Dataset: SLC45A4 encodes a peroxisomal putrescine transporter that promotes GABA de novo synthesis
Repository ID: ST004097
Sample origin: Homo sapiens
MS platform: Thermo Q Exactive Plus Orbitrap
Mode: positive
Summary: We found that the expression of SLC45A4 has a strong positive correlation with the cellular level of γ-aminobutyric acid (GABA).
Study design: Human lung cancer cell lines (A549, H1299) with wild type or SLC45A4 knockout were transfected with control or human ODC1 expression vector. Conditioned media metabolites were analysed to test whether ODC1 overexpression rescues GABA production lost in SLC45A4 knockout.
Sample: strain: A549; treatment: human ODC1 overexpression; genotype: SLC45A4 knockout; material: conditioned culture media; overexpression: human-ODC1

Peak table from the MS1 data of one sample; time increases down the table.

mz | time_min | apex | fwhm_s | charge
289.162 | 1.97 | 5.2e4 | 4 | -
272.295 | 1.97 | 4.9e4 | 4 | -
186.222 | 1.97 | 4.9e4 | 2 | -
195.186 | 1.97 | 4.1e4 | 21 | -
170.118 | 1.98 | 1.1e5 | 15 | -
267.180 | 1.98 | 9.8e4 | 4 | -
175.108 | 1.98 | 5.3e4 | 4 | -
182.139 | 1.98 | 4.2e4 | 16 | -
186.113 | 1.98 | 3.8e4 | 14 | -
152.107 | 1.98 | 1.9e5 | 5 | -
182.118 | 1.98 | 1.2e5 | 12 | -
82.053 | 1.98 | 6.6e4 | 219 | -
299.149 | 1.98 | 6.0e4 | 3 | -
214.984 | 1.98 | 5.8e4 | 6 | -
340.197 | 1.98 | 5.7e4 | 9 | -
394.353 | 1.98 | 5.1e4 | 61 | -
252.207 | 1.98 | 5.1e4 | 2 | -
403.101 | 1.98 | 5.1e4 | 15 | -
253.191 | 1.98 | 4.6e4 | 13 | -
209.129 | 1.98 | 4.5e4 | 12 | -
156.138 | 1.99 | 2.2e5 | 5 | -
270.155 | 1.99 | 2.0e5 | 5 | -
522.356 | 1.99 | 1.7e5 | 4 | 1
703.575 | 1.99 | 1.4e5 | 4 | 1
741.479 | 1.99 | 1.4e5 | 4 | 2
377.233 | 1.99 | 1.4e5 | 5 | -
328.212 | 1.99 | 1.3e5 | 4 | -
219.174 | 1.99 | 1.2e5 | 4 | -
416.286 | 1.99 | 1.2e5 | 4 | -
155.118 | 1.99 | 1.2e5 | 5 | -
459.304 | 1.99 | 1.1e5 | 4 | -
675.440 | 1.99 | 1.1e5 | 5 | 2
760.585 | 1.99 | 1.0e5 | 4 | -
294.206 | 1.99 | 1.0e5 | 16 | -
200.237 | 1.99 | 9.9e4 | 6 | -
785.505 | 1.99 | 9.8e4 | 4 | 2
481.317 | 1.99 | 8.2e4 | 5 | -
124.076 | 1.99 | 7.9e4 | 12 | -
223.154 | 1.99 | 7.5e4 | 9 | -
653.929 | 1.99 | 7.5e4 | 2 | -
357.087 | 1.99 | 7.4e4 | 3 | -
176.071 | 1.99 | 7.3e4 | 3 | -
167.118 | 1.99 | 6.8e4 | 9 | -
740.464 | 1.99 | 6.2e4 | 4 | -
807.519 | 1.99 | 6.0e4 | 3 | -
343.296 | 1.99 | 5.9e4 | 2 | -
139.087 | 1.99 | 5.8e4 | 15 | -
209.138 | 1.99 | 5.3e4 | 17 | -
185.129 | 1.99 | 5.2e4 | 7 | -
263.121 | 1.99 | 5.0e4 | 4 | -
155.154 | 1.99 | 5.0e4 | 11 | -
186.185 | 1.99 | 4.8e4 | 8 | -
184.133 | 1.99 | 4.8e4 | 12 | -
251.176 | 1.99 | 4.4e4 | 4 | -
126.092 | 1.99 | 4.1e4 | 6 | -
236.165 | 1.99 | 3.8e4 | 4 | -
230.248 | 1.99 | 2.3e5 | 4 | -
335.106 | 1.99 | 2.1e5 | 5 | -
291.116 | 1.99 | 2.0e5 | 4 | -
314.181 | 1.99 | 2.0e5 | 5 | -
351.213 | 1.99 | 1.9e5 | 4 | -
160.043 | 1.99 | 1.9e5 | 4 | -
138.091 | 1.99 | 1.8e5 | 8 | -
692.406 | 1.99 | 1.7e5 | 5 | 1
200.201 | 1.99 | 1.7e5 | 4 | -
297.217 | 1.99 | 1.7e5 | 5 | -
421.259 | 1.99 | 1.6e5 | 5 | 2
548.364 | 1.99 | 1.5e5 | 4 | -
158.190 | 1.99 | 1.5e5 | 4 | -
460.312 | 1.99 | 1.4e5 | 4 | -
504.338 | 1.99 | 1.4e5 | 4 | -
696.437 | 1.99 | 1.3e5 | 4 | -
592.390 | 1.99 | 1.2e5 | 5 | -
182.081 | 1.99 | 1.2e5 | 4 | -
719.466 | 1.99 | 1.2e5 | 4 | 2
357.236 | 1.99 | 1.2e5 | 4 | -
415.278 | 1.99 | 1.1e5 | 4 | -
402.234 | 1.99 | 1.1e5 | 5 | -
157.170 | 1.99 | 1.1e5 | 8 | -
636.417 | 1.99 | 1.1e5 | 4 | -
207.144 | 1.99 | 1.1e5 | 4 | -
150.055 | 1.99 | 1.0e5 | 4 | -
272.258 | 1.99 | 1.0e5 | 5 | -
393.265 | 1.99 | 8.7e4 | 4 | -
308.185 | 1.99 | 8.5e4 | 4 | -
321.131 | 1.99 | 8.5e4 | 4 | -
191.092 | 1.99 | 8.5e4 | 5 | -
437.291 | 1.99 | 8.4e4 | 7 | -
144.175 | 1.99 | 8.3e4 | 3 | -
168.102 | 1.99 | 8.0e4 | 16 | -
305.158 | 1.99 | 7.9e4 | 5 | -
327.201 | 1.99 | 7.9e4 | 4 | -
227.175 | 1.99 | 7.8e4 | 5 | -
141.102 | 1.99 | 6.5e4 | 7 | -
372.259 | 1.99 | 6.0e4 | 3 | -
325.122 | 1.99 | 6.0e4 | 3 | -
332.183 | 1.99 | 6.0e4 | 4 | -
84.056 | 1.99 | 5.9e4 | 9 | -
724.469 | 1.99 | 5.8e4 | 3 | -
829.531 | 1.99 | 5.0e4 | 3 | -
156.102 | 1.99 | 4.9e4 | 18 | -
226.165 | 1.99 | 4.8e4 | 66 | -
544.339 | 1.99 | 4.7e4 | 3 | -
203.971 | 1.99 | 4.7e4 | 21 | -
88.040 | 1.99 | 3.9e4 | 16 | -
261.131 | 2.00 | 1.8e5 | 5 | -
230.079 | 2.00 | 1.7e5 | 7 | -
126.066 | 2.00 | 1.1e5 | 4 | -
296.170 | 2.00 | 1.0e5 | 7 | -
763.492 | 2.00 | 9.0e4 | 5 | 2
349.122 | 2.00 | 8.9e4 | 4 | -
401.262 | 2.00 | 8.8e4 | 5 | -
326.196 | 2.00 | 7.9e4 | 4 | -
253.128 | 2.00 | 6.7e4 | 7 | -
243.002 | 2.00 | 5.6e4 | 14 | -
177.112 | 2.00 | 5.5e4 | 29 | -
146.060 | 2.00 | 5.1e4 | 3 | -
240.180 | 2.00 | 5.1e4 | 50 | -
439.265 | 2.00 | 5.0e4 | 2 | -
138.066 | 2.00 | 4.7e4 | 214 | -
490.286 | 2.00 | 4.5e4 | 4 | -
648.380 | 2.00 | 2.3e5 | 5 | 1
652.411 | 2.00 | 2.1e5 | 4 | -
399.249 | 2.00 | 2.1e5 | 15 | 2
472.275 | 2.00 | 1.8e5 | 5 | -
358.207 | 2.00 | 1.8e5 | 5 | -
209.103 | 2.00 | 1.7e5 | 5 | -
231.084 | 2.00 | 1.4e5 | 35 | -
697.453 | 2.00 | 1.3e5 | 4 | 2
428.249 | 2.00 | 1.3e5 | 5 | -
226.129 | 2.00 | 1.3e5 | 5 | -
443.273 | 2.00 | 1.2e5 | 4 | 2
736.432 | 2.00 | 1.1e5 | 4 | -
225.030 | 2.00 | 1.1e5 | 6 | -
395.239 | 2.00 | 9.4e4 | 5 | -
201.196 | 2.00 | 9.1e4 | 4 | -
465.286 | 2.00 | 8.9e4 | 5 | -
275.110 | 2.00 | 8.6e4 | 18 | -
680.443 | 2.00 | 8.4e4 | 5 | -
384.223 | 2.00 | 8.1e4 | 5 | -
653.425 | 2.00 | 8.0e4 | 4 | -
446.260 | 2.00 | 7.6e4 | 5 | -
368.254 | 2.00 | 7.5e4 | 4 | -
780.458 | 2.00 | 7.5e4 | 4 | -
174.149 | 2.00 | 7.5e4 | 4 | -
235.118 | 2.00 | 6.8e4 | 8 | -
347.083 | 2.00 | 6.2e4 | 3 | -
631.414 | 2.00 | 5.8e4 | 4 | -
316.175 | 2.00 | 5.2e4 | 3 | -
282.206 | 2.00 | 5.1e4 | 3 | -
182.190 | 2.00 | 5.0e4 | 4 | -
503.330 | 2.00 | 4.8e4 | 2 | -
156.113 | 2.00 | 4.6e4 | 2 | -
459.806 | 2.00 | 4.4e4 | 1 | -
172.058 | 2.01 | 1.1e5 | 11 | -
201.976 | 2.01 | 1.0e5 | 26 | -
377.735 | 2.01 | 6.3e4 | 4 | -
423.275 | 2.01 | 6.0e4 | 4 | -
153.102 | 2.01 | 5.6e4 | 21 | -
192.945 | 2.01 | 5.1e4 | 3 | -
379.750 | 2.01 | 5.0e4 | 3 | -
184.003 | 2.01 | 1.1e5 | 7 | -
133.086 | 2.02 | 1.4e5 | 290 | -
185.165 | 2.03 | 6.8e4 | 13 | -
353.091 | 2.03 | 5.3e4 | 3 | -
182.139 | 2.03 | 4.2e4 | 68 | -
107.967 | 2.03 | 2.2e5 | 13 | -
226.180 | 2.03 | 1.6e5 | 13 | -
244.191 | 2.04 | 9.5e4 | 10 | -
163.100 | 2.04 | 6.7e4 | 8 | -
325.103 | 2.05 | 8.2e4 | 6 | -
540.890 | 2.05 | 4.0e4 | 2 | -
167.049 | 2.06 | 1.1e5 | 72 | -
177.038 | 2.06 | 5.2e4 | 19 | -
146.081 | 2.06 | 4.3e4 | 13 | -
220.118 | 2.06 | 3.8e4 | 11 | -
174.082 | 2.08 | 4.0e4 | 11 | -
180.978 | 2.09 | 6.6e4 | 62 | -
158.013 | 2.09 | 5.9e4 | 66 | -
222.005 | 2.10 | 1.8e5 | 63 | -
166.052 | 2.10 | 8.6e4 | 69 | -
239.978 | 2.11 | 6.6e4 | 67 | -
227.991 | 2.11 | 6.3e4 | 62 | -
183.062 | 2.11 | 5.2e4 | 65 | -
156.088 | 2.11 | 4.7e4 | 63 | -
146.165 | 2.12 | 1.7e5 | 61 | -
289.293 | 2.13 | 3.9e4 | 11 | -
567.942 | 2.14 | 4.9e4 | 2 | -
512.895 | 2.14 | 4.6e4 | 3 | -
577.872 | 2.14 | 4.3e4 | 3 | -
495.868 | 2.14 | 3.9e4 | 1 | -
184.057 | 2.15 | 4.7e4 | 62 | -
89.054 | 2.15 | 5.2e4 | 71 | -
200.034 | 2.16 | 9.5e4 | 62 | -
253.044 | 2.16 | 7.1e4 | 67 | -
166.055 | 2.16 | 4.1e4 | 63 | -
241.050 | 2.17 | 2.2e5 | 71 | -
248.170 | 2.17 | 5.6e4 | 77 | -
576.910 | 2.17 | 2.3e5 | 2 | -
588.959 | 2.17 | 2.1e5 | 2 | -
619.882 | 2.17 | 1.9e5 | 2 | -
595.934 | 2.17 | 1.8e5 | 2 | -
555.890 | 2.17 | 1.1e5 | 5 | -
612.941 | 2.17 | 9.4e4 | 5 | -
540.890 | 2.17 | 8.1e4 | 5 | -
550.915 | 2.17 | 7.8e4 | 5 | -
574.912 | 2.17 | 6.7e4 | 3 | -
573.911 | 2.17 | 5.7e4 | 3 | -
668.822 | 2.17 | 5.3e4 | 3 | -
595.913 | 2.17 | 5.1e4 | 8 | -
392.288 | 2.17 | 4.1e4 | 52 | -
115.123 | 2.19 | 9.2e4 | 21 | -
152.203 | 2.20 | 4.8e4 | 45 | -
163.983 | 2.21 | 3.9e4 | 18 | -
197.968 | 2.22 | 4.0e4 | 61 | -
540.330 | 2.23 | 2.1e5 | 11 | -
518.317 | 2.23 | 1.9e5 | 10 | 1
606.871 | 2.23 | 1.4e5 | 12 | -
219.110 | 2.23 | 6.1e4 | 64 | -
576.910 | 2.24 | 2.1e5 | 3 | 1
595.935 | 2.24 | 1.7e5 | 2 | -
588.959 | 2.24 | 1.6e5 | 2 | -
619.882 | 2.24 | 1.4e5 | 3 | -
199.039 | 2.24 | 9.2e4 | 69 | -
540.890 | 2.24 | 7.1e4 | 2 | -
550.915 | 2.24 | 6.4e4 | 3 | -
478.860 | 2.24 | 6.2e4 | 4 | -
495.868 | 2.24 | 5.2e4 | 1 | -
567.942 | 2.24 | 4.8e4 | 2 | -
124.024 | 2.24 | 4.6e4 | 66 | -
573.911 | 2.24 | 4.2e4 | 2 | -
584.858 | 2.24 | 1.5e5 | 10 | 2
650.897 | 2.24 | 1.4e5 | 13 | -
474.291 | 2.24 | 8.9e4 | 16 | -
629.386 | 2.24 | 6.3e4 | 14 | -
184.046 | 2.24 | 5.2e4 | 68 | -
402.233 | 2.24 | 4.2e4 | 14 | -
482.405 | 2.24 | 4.1e4 | 76 | -
606.370 | 2.26 | 2.2e5 | 12 | 1
650.396 | 2.26 | 2.0e5 | 13 | 1
694.422 | 2.26 | 1.1e5 | 13 | 2
496.304 | 2.26 | 1.1e5 | 12 | 2
540.832 | 2.26 | 1.0e5 | 13 | 2
716.435 | 2.26 | 7.5e4 | 16 | 2
452.278 | 2.26 | 4.3e4 | 12 | -
562.344 | 2.27 | 2.4e5 | 12 | 2
628.383 | 2.27 | 2.2e5 | 13 | 2
225.072 | 2.27 | 6.9e4 | 66 | -
672.409 | 2.27 | 1.6e5 | 13 | 2
128.954 | 2.28 | 5.0e4 | 56 | -
203.223 | 2.28 | 5.6e4 | 60 | -
133.983 | 2.29 | 1.2e5 | 60 | -
167.093 | 2.30 | 1.4e5 | 8 | -
595.935 | 2.30 | 1.5e5 | 2 | -
588.959 | 2.30 | 1.5e5 | 2 | -
550.914 | 2.30 | 9.0e4 | 1 | -
738.448 | 2.30 | 5.3e4 | 15 | -
563.347 | 2.30 | 5.1e4 | 7 | -
673.412 | 2.31 | 4.3e4 | 16 | -
518.819 | 2.31 | 7.5e4 | 13 | -
403.101 | 2.31 | 3.9e4 | 21 | -
400.254 | 2.32 | 3.8e4 | 14 | -
210.019 | 2.32 | 3.8e4 | 13 | -
555.890 | 2.34 | 1.0e5 | 11 | -
134.060 | 2.34 | 4.8e4 | 8 | -
354.264 | 2.34 | 3.9e4 | 72 | -
612.941 | 2.36 | 7.6e4 | 9 | -
595.913 | 2.36 | 4.7e4 | 3 | -
595.935 | 2.37 | 2.3e5 | 2 | 1
588.959 | 2.37 | 2.2e5 | 2 | 1
619.882 | 2.37 | 2.1e5 | 3 | -
570.940 | 2.37 | 2.0e5 | 2 | -
536.886 | 2.37 | 7.8e4 | 2 | -
478.860 | 2.37 | 7.2e4 | 10 | -
567.942 | 2.37 | 6.9e4 | 5 | -
577.872 | 2.37 | 6.1e4 | 8 | -
512.896 | 2.37 | 5.9e4 | 3 | -
573.912 | 2.37 | 5.8e4 | 5 | -
668.822 | 2.37 | 5.5e4 | 3 | -
495.868 | 2.37 | 4.8e4 | 3 | -
250.058 | 2.38 | 4.2e4 | 3 | -
208.118 | 2.39 | 7.7e4 | 14 | -
284.126 | 2.39 | 6.1e4 | 14 | -
570.940 | 2.41 | 2.0e5 | 2 | -
598.915 | 2.41 | 1.5e5 | 5 | -
540.890 | 2.41 | 8.7e4 | 11 | -
580.909 | 2.41 | 8.2e4 | 11 | -
282.118 | 2.41 | 4.2e4 | 30 | -
595.934 | 2.41 | 2.3e5 | 1 | -
619.882 | 2.41 | 2.1e5 | 1 | -
589.962 | 2.41 | 5.2e4 | 4 | -
553.913 | 2.44 | 2.3e5 | 3 | -
588.959 | 2.44 | 2.1e5 | 3 | -
615.941 | 2.44 | 1.2e5 | 3 | -
586.963 | 2.44 | 4.7e4 | 4 | -
218.034 | 2.44 | 4.2e4 | 54 | -
167.082 | 2.49 | 6.7e4 | 13 | -
338.108 | 2.51 | 4.0e4 | 37 | -
140.068 | 2.52 | 4.5e4 | 64 | -
150.055 | 2.52 | 1.8e5 | 9 | -
169.069 | 2.54 | 5.2e4 | 8 | -
612.941 | 2.55 | 4.0e4 | 2 | -
101.108 | 2.55 | 5.0e4 | 9 | -
137.065 | 2.57 | 6.6e4 | 8 | -
342.168 | 2.57 | 4.0e4 | 7 | -
213.160 | 2.58 | 4.0e4 | 41 | -
177.038 | 2.60 | 3.9e4 | 39 | -
301.056 | 2.62 | 4.7e4 | 64 | -
216.028 | 2.63 | 4.5e4 | 62 | -
399.178 | 2.64 | 4.1e4 | 64 | -
258.030 | 2.65 | 4.6e4 | 61 | -
262.982 | 2.65 | 4.4e4 | 58 | -
588.959 | 2.66 | 2.3e5 | 1 | -
619.882 | 2.66 | 2.1e5 | 1 | -
591.938 | 2.66 | 1.4e5 | 1 | -
555.890 | 2.66 | 1.1e5 | 4 | -
574.912 | 2.66 | 1.1e5 | 1 | -
550.914 | 2.66 | 1.1e5 | 3 | -
567.942 | 2.66 | 8.7e4 | 2 | -
577.872 | 2.66 | 7.5e4 | 4 | -
533.886 | 2.66 | 6.3e4 | 4 | -
668.822 | 2.66 | 5.6e4 | 4 | -
495.868 | 2.66 | 5.1e4 | 6 | -
242.100 | 2.69 | 4.6e4 | 65 | -
121.065 | 2.69 | 4.4e4 | 145 | -
242.023 | 2.72 | 4.0e4 | 20 | -
200.201 | 2.72 | 3.8e4 | 29 | -
204.102 | 2.75 | 5.6e4 | 11 | -
268.104 | 2.75 | 4.1e4 | 7 | -
474.291 | 2.76 | 4.2e4 | 13 | -
617.887 | 2.76 | 4.2e4 | 3 | -
619.882 | 2.77 | 2.2e5 | 1 | -
550.915 | 2.77 | 1.1e5 | 1 | -
574.912 | 2.77 | 1.0e5 | 3 | -
540.890 | 2.77 | 9.0e4 | 4 | -
478.859 | 2.77 | 7.9e4 | 5 | -
595.913 | 2.77 | 7.0e4 | 10 | -
668.822 | 2.77 | 6.4e4 | 5 | -
593.938 | 2.77 | 6.3e4 | 4 | -
586.964 | 2.77 | 4.3e4 | 3 | -
613.942 | 2.77 | 4.1e4 | 3 | -
159.028 | 2.78 | 1.6e5 | 7 | -
199.073 | 2.78 | 3.8e4 | 57 | -
335.181 | 2.79 | 5.2e4 | 65 | -
163.983 | 2.79 | 3.8e4 | 43 | -
254.160 | 2.79 | 1.5e5 | 23 | -
619.882 | 2.87 | 2.2e5 | 1 | 1
555.890 | 2.87 | 1.3e5 | 2 | -
612.941 | 2.87 | 1.1e5 | 2 | -
256.014 | 2.87 | 9.8e4 | 2 | -
573.911 | 2.87 | 7.7e4 | 2 | -
591.938 | 2.87 | 7.2e4 | 2 | -
577.872 | 2.87 | 6.8e4 | 5 | -
668.822 | 2.87 | 6.7e4 | 4 | -
528.180 | 2.87 | 6.7e4 | 8 | -
495.868 | 2.87 | 6.6e4 | 4 | -
567.942 | 2.87 | 6.5e4 | 4 | -
512.896 | 2.87 | 6.4e4 | 5 | -
595.913 | 2.87 | 6.4e4 | 4 | -
574.912 | 2.87 | 6.1e4 | 5 | -
593.938 | 2.87 | 5.5e4 | 2 | -
586.964 | 2.87 | 5.3e4 | 2 | -
146.081 | 2.87 | 4.1e4 | 33 | -
556.886 | 2.87 | 4.0e4 | 2 | -
545.207 | 2.87 | 3.9e4 | 7 | -
393.298 | 2.88 | 4.2e4 | 64 | -
289.293 | 2.91 | 3.8e4 | 41 | -
403.101 | 2.92 | 4.1e4 | 44 | -
162.907 | 2.94 | 9.4e4 | 62 | -
242.053 | 2.97 | 3.9e4 | 7 | -
176.139 | 2.99 | 1.5e5 | 66 | -
536.886 | 2.99 | 4.4e4 | 5 | -
268.175 | 2.99 | 3.9e4 | 26 | -
555.890 | 2.99 | 6.8e4 | 6 | -
577.913 | 2.99 | 4.5e4 | 2 | -
495.868 | 2.99 | 4.4e4 | 2 | -
246.170 | 3.00 | 9.3e4 | 14 | -
232.115 | 3.01 | 6.6e4 | 8 | -
201.997 | 3.01 | 4.3e4 | 41 | -
198.185 | 3.04 | 3.8e4 | 62 | -
619.882 | 3.06 | 1.2e5 | 3 | -
612.942 | 3.06 | 5.2e4 | 2 | -
243.083 | 3.06 | 4.3e4 | 133 | -
192.123 | 3.07 | 4.5e4 | 74 | -
535.883 | 3.08 | 2.3e5 | 7 | 1
576.910 | 3.08 | 1.7e5 | 7 | -
588.959 | 3.08 | 1.4e5 | 5 | -
595.935 | 3.08 | 1.1e5 | 4 | -
540.891 | 3.08 | 4.5e4 | 2 | -
90.055 | 3.08 | 4.0e4 | 43 | -
201.073 | 3.09 | 1.2e5 | 69 | -
216.940 | 3.09 | 4.0e4 | 5 | -
197.961 | 3.09 | 3.9e4 | 3 | -
208.118 | 3.09 | 1.4e5 | 12 | -
173.916 | 3.09 | 3.9e4 | 3 | -
178.107 | 3.10 | 1.1e5 | 15 | -
80.948 | 3.11 | 1.9e5 | 9 | -
214.943 | 3.11 | 5.7e4 | 6 | -
187.058 | 3.11 | 5.2e4 | 10 | -
243.064 | 3.11 | 4.9e4 | 9 | -
